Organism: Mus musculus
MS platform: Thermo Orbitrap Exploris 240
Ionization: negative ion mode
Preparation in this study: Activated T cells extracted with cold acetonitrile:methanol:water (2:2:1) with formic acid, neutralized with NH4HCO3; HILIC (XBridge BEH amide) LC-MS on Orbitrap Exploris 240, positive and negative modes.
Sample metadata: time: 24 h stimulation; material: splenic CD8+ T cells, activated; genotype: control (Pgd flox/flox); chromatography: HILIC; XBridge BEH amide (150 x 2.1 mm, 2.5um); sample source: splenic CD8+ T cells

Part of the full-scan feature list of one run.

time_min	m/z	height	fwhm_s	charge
10.61	310.997	4.7e4	7	-
10.61	340.018	4.3e4	7	-
10.64	217.108	5.1e4	15	-
10.64	146.082	4.3e4	18	-
10.67	172.958	3.6e5	6	-
10.67	202.049	5.8e4	17	-
10.67	217.993	3.6e4	18	-
10.70	165.020	2.9e5	8	1
10.70	119.017	2.2e5	14	-
10.70	125.900	2.0e5	12	-
10.70	155.002	1.8e5	141	-
10.70	211.001	9.2e4	9	-
10.70	233.103	6.3e4	20	1
10.70	127.076	5.1e4	17	-
10.72	198.075	6.4e4	23	-
10.75	196.995	1.6e5	11	-
10.77	124.008	2.8e5	8	-
10.77	320.056	9.9e4	54	-
10.77	149.046	9.6e4	9	-
10.79	119.017	2.2e5	77	-
10.79	208.935	5.3e4	21	-
10.82	100.986	3.5e4	22	-
10.84	196.994	1.8e5	11	-
10.84	154.948	8.2e4	19	-
10.84	236.953	5.6e4	23	-
10.84	228.932	4.9e4	16	-
10.84	173.958	4.2e4	19	1
10.87	172.958	4.7e5	11	-
10.87	194.906	4.0e5	22	-
10.87	188.940	1.3e5	17	-
10.87	204.971	6.0e4	17	-
10.87	195.906	5.6e4	20	1
10.87	181.010	5.3e4	19	-
10.87	204.913	3.7e4	16	-
10.87	176.984	3.6e4	26	-
10.89	221.031	3.4e4	23	-
10.91	101.025	4.1e5	10	-
10.91	265.083	1.5e5	8	1
10.94	143.035	3.9e5	4	-
10.94	125.900	2.2e5	17	-
10.94	116.929	1.9e5	28	-
10.94	134.865	1.3e5	40	-
10.94	173.082	8.8e4	10	1
10.96	161.046	5.7e5	4	-
10.96	71.014	4.8e5	4	-
10.98	119.035	6.5e5	5	-
10.98	179.039	8.1e4	25	-
11.00	83.014	4.1e4	6	-
11.00	209.067	3.5e4	28	-
11.01	123.902	3.6e5	18	-
11.01	128.035	2.7e5	44	-
11.01	124.008	2.3e5	15	-
11.01	155.002	2.1e5	50	-
11.01	189.077	1.4e5	10	1
11.01	142.996	5.2e4	22	-
11.03	285.046	7.4e4	9	-
11.03	203.054	7.3e4	13	-
11.03	181.065	4.1e4	12	-
11.05	368.123	7.0e5	15	-
11.05	371.135	3.5e5	9	1
11.05	370.138	8.0e4	9	-
11.05	463.092	6.5e4	21	-
11.05	304.071	5.0e4	28	-
11.07	85.029	2.4e5	7	-
11.07	145.062	4.8e4	16	-
11.07	263.075	3.7e4	23	-
11.07	235.020	3.6e4	19	-
11.08	149.046	6.4e5	6	-
11.08	123.902	4.2e5	4	-
11.08	153.017	3.0e5	11	1
11.08	132.868	2.3e5	63	-
11.08	215.040	8.6e4	12	-
11.08	114.936	4.3e4	28	-
11.08	116.972	3.7e4	12	-
11.10	112.986	3.3e5	132	-
11.10	87.045	1.8e5	37	-
11.10	253.057	9.2e4	32	-
11.10	315.094	6.9e4	22	-
11.10	136.863	5.1e4	22	-
11.12	376.073	2.1e5	26	-
11.12	549.185	9.0e4	19	1
11.12	325.125	3.8e4	19	-
11.12	127.001	3.8e4	26	-
11.13	114.028	2.4e5	8	-
11.13	171.139	2.3e5	154	-
11.13	223.020	5.2e4	52	-
11.15	296.135	2.5e5	28	1
11.15	101.022	8.5e4	11	-
11.15	215.026	7.9e4	34	-
11.15	239.069	4.3e4	11	-
11.17	121.030	4.1e5	69	-
11.17	162.049	3.9e5	9	1
11.17	123.902	3.5e5	50	-
11.17	145.051	7.8e4	18	-
11.19	153.017	3.2e5	36	-
11.19	308.099	1.7e5	35	-
11.19	259.130	7.2e4	16	-
11.19	283.041	3.4e4	32	-
11.21	135.030	5.0e5	12	-
11.21	227.202	9.4e4	440	-
